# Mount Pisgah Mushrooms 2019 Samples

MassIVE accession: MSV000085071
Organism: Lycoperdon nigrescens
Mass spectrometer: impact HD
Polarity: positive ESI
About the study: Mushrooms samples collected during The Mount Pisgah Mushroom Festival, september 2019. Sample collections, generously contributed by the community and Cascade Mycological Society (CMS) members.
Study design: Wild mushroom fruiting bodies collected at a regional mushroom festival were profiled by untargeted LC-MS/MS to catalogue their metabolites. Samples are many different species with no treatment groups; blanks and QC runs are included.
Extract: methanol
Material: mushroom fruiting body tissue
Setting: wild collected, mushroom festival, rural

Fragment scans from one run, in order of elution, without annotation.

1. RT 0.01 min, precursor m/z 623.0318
623.0325:999 540.0046:905 477.9852:354 558.0153:263 475.9893:216 393.9632:203 455.9842:157 413.9713:142 415.9665:110 331.9439:102 541.0049:100 351.9515:78 457.9780:46 373.9565:45 289.9344:41 291.9262:41 290.9145:39 478.9894:39

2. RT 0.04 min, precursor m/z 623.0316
623.0316:999 540.0040:840 477.9848:326 558.0157:237 393.9626:197 475.9895:196 455.9800:168 413.9708:119 415.9660:101 331.9442:101 351.9510:84 541.0070:80 457.9797:55 289.9324:51 290.9179:45 269.9227:43 395.9597:40 373.9548:36

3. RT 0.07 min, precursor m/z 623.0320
623.0317:999 540.0044:809 477.9855:342 558.0146:290 475.9885:198 455.9825:168 393.9648:168 413.9707:145 415.9660:120 331.9432:103 541.0068:91 351.9511:76 289.9311:66 457.9795:57 353.9467:43 333.9385:41 269.9256:41 395.9592:40 559.0135:38 311.9396:36 290.9162:36

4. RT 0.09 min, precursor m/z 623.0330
623.0330:999 540.0039:818 477.9852:338 558.0147:249 393.9643:176 455.9833:170 475.9900:157 413.9690:120 331.9445:117 415.9682:103 541.0079:71 351.9520:59 457.9808:58 353.9489:49 289.9297:45 125.9675:39 291.9272:38

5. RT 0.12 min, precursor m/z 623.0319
623.0322:999 540.0038:793 477.9861:336 558.0149:260 475.9879:185 393.9642:163 413.9713:150 455.9832:140 331.9470:100 415.9665:97 541.0029:80 351.9507:67 289.9312:63 457.9821:47 290.9171:46 353.9499:44 291.9282:44 329.9527:42 559.0172:42

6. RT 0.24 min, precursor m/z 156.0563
110.0469:999 95.0344:859 83.0329:494 93.0187:431 82.0252:201 96.0371:101 81.0169:99 154.1127:62 68.0201:59 111.0490:44 111.0310:39 94.0219:28 84.0365:13 66.0048:11

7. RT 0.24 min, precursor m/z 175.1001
70.0363:999 130.0743:309 116.0467:131 118.0624:63 175.0995:56 158.0701:55 72.0528:36 113.0456:35 128.0490:29 71.0227:28 98.0336:27 68.0213:25 141.0449:22 114.0775:18 131.0743:18

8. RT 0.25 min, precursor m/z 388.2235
198.1066:999 154.1132:928 95.0346:316 155.1165:93 199.1093:87 191.0964:37 258.0963:27 96.0367:19 116.0472:17

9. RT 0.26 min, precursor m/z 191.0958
70.0360:999 84.0538:303 86.0335:152 116.0465:145 76.0227:144 84.0173:81 144.1164:76 118.0634:63 130.0271:53 71.0393:53 130.0632:48 85.0530:45 114.0309:40 128.0554:35 68.0211:35 96.0192:30 98.0341:28 129.0617:27 87.0358:21 71.0217:20 191.0946:20 131.0606:19

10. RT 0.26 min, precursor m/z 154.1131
95.0343:999 110.0468:229 83.0333:111 68.0201:92 93.0178:88 154.1132:82 96.0385:61 82.0248:35 81.0174:18 111.0509:17 67.0107:17

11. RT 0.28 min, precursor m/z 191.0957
70.0362:999 84.0536:269 86.0336:107 116.0467:106 76.0226:105 71.0390:48 84.0177:47 146.0715:33 130.0647:30 85.0566:27 114.0297:26 118.0618:20 144.1188:17 130.0267:15 112.0525:15 128.0607:15 174.0668:14 132.0427:14 96.0193:13 144.0911:13 98.0325:13 131.0580:13

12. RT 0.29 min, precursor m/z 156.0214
95.0341:999 110.0467:747 83.0326:388 93.0184:287 82.0245:140 154.1114:77 81.0179:76 96.0375:66 68.0197:61 111.0508:41 94.0218:25 111.0312:25 156.0196:22 109.0168:13 112.0502:13 139.0279:12

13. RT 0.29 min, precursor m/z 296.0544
104.0816:999 230.1233:370 86.0698:268 236.9779:209 161.9743:182 116.0460:125 296.0528:119 118.0625:117 258.1201:113 276.1325:94 242.0877:92 161.0484:83 144.0439:75 260.1022:72 88.0115:65 132.0788:63 130.0266:62 70.0350:57 184.0464:56 84.0179:51 164.0869:51 154.1118:49

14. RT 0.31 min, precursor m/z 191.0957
70.0360:999 84.0534:197 76.0222:150 116.0464:120 86.0329:117 84.0173:63 71.0393:49 86.0688:40 114.0310:35 128.0574:31 68.0191:29 130.0275:27 146.0721:24 112.0145:22 130.0633:22 85.0534:18 174.0571:17 71.0200:16 69.0046:15 112.0501:15 132.0784:13 129.0611:12

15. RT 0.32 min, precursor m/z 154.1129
95.0343:999 110.0469:333 83.0328:149 93.0184:130 68.0198:73 82.0253:72 154.1137:70 96.0384:54 81.0170:53 107.0502:26 135.0078:25 110.0102:20 80.0207:13 111.0282:11

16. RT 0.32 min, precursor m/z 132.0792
86.0692:999 84.0168:279 84.0540:227 69.0411:171 70.0360:144 111.9973:135 87.0724:103 73.9951:97 113.0048:52 123.0538:52 130.0271:47 71.9753:44 114.0663:43 132.0782:42 85.0497:34 86.0308:33 58.0334:28 114.0064:28

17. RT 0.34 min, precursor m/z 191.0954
70.0359:999 84.0535:363 76.0221:179 84.0170:175 86.0328:140 116.0456:134 128.0479:98 130.0264:97 86.0690:76 71.0394:68 130.0626:40 114.0290:38 126.0676:38 85.0517:36 129.0555:33 174.0573:31 71.0198:28 115.0155:27 112.0151:26 87.0348:26 87.0177:23 132.0781:23

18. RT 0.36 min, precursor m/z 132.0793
86.0693:999 84.0174:366 69.0405:136 87.0731:123 84.0529:95 70.0371:58 113.0050:58 85.0205:42 85.0583:36 111.9989:36 82.0358:31 69.0026:26 73.0350:26 105.0180:25 103.0291:24

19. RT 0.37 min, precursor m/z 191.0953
70.0361:999 84.0533:688 84.0168:228 86.0324:171 128.0494:130 76.0214:119 129.0565:113 112.0513:109 130.0278:92 116.0462:90 130.0633:85 86.0703:85 83.0413:78 114.0314:72 82.0365:71 102.0293:67 71.0401:62 143.0682:61 112.0142:56 172.0694:52 132.0780:51 125.0566:47

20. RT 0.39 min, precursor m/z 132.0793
86.0691:999 69.0404:173 84.0174:102 87.0722:67 77.0110:28 70.0441:26 103.0294:26 73.0344:21 95.0254:18 97.0385:16 85.0189:14 67.0230:13 105.0171:13 123.0571:11

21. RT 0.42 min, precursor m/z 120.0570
103.0284:999 77.0104:597 91.0271:488 105.0200:356 95.0228:251 104.0327:186 93.0428:76 118.0407:73 102.0216:72 120.0569:69 92.0322:62 78.0133:59 65.0098:52 106.0220:30 94.0377:30 96.0264:25 70.0353:24 117.0335:18 80.0222:17

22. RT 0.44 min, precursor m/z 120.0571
103.0287:999 77.0109:469 105.0195:303 91.0272:299 95.0229:245 120.0565:179 104.0328:156 102.0198:94 118.0410:78 92.0300:52 93.0427:47 65.0093:46 117.0323:39 78.0134:28 94.0491:16

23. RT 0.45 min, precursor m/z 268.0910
136.0394:999 152.0356:222 137.0238:123 137.0401:63 225.1084:52 179.0987:36 135.0078:33 119.0113:27 110.0100:16 162.0715:15 120.0583:11 153.0361:10

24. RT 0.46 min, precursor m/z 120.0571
103.0287:999 91.0276:514 77.0107:478 105.0196:361 95.0232:291 104.0324:160 120.0555:134 102.0208:102 106.0232:91 92.0311:82 118.0407:77 78.0136:58 96.0271:28 93.0403:28 80.0228:25 65.0113:24

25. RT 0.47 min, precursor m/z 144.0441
98.0344:999 113.0041:376 70.0361:241 126.0129:162 84.0179:123 111.9969:119 86.0334:86 144.0454:59 99.0379:55 127.0292:50

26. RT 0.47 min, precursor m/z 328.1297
120.0571:999 264.1096:894 132.0579:770 292.1059:579 166.0667:458 310.1179:325 246.0982:264 161.0486:180 144.0591:157 162.0710:151 178.0676:147 244.0827:114 143.0359:106 127.0154:102 130.0427:102 103.0288:98 265.1128:87 91.0278:85 131.0262:81 202.0689:79 97.0025:78 293.1086:76

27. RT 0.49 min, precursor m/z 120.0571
103.0290:999 77.0104:619 91.0274:556 105.0195:334 95.0228:291 120.0572:239 104.0307:147 78.0138:96 102.0210:94 118.0411:88 92.0309:63 106.0236:61 93.0429:40 65.0090:33 80.0218:25 96.0265:19 117.0338:17 93.0298:14 94.0446:14

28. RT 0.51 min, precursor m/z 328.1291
120.0569:999 264.1093:697 132.0582:553 292.1058:522 166.0662:376 310.1177:221 246.0974:217 161.0480:162 162.0708:137 144.0594:123 143.0362:108 265.1118:106 178.0664:95 127.0158:95 130.0424:95 244.0822:84 131.0256:73 202.0692:71 91.0276:70 293.1108:69 103.0290:69 156.0597:68

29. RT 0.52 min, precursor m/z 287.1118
223.0918:999 179.0990:380 150.0703:255 241.1033:174 287.1114:109 224.0944:93 128.0479:79 134.0373:72 198.0586:69 196.0795:67 152.0495:59 162.0709:39 177.0831:37 269.0986:36 180.1024:34 124.0525:31 82.0376:28 242.1048:26 180.0472:25 151.0737:19 134.0732:18 194.0628:17

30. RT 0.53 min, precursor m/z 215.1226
116.0463:999 72.0521:639 70.0362:320 138.0802:130 82.0378:86 182.0725:77 84.0524:75 79.0271:72 136.0495:52 171.0770:48 94.0367:48 168.0580:47 117.0518:46 135.0468:43 151.0433:43 98.0335:43 84.9321:40 143.0510:39 170.0160:38 83.0334:35 114.0302:35 155.0531:35
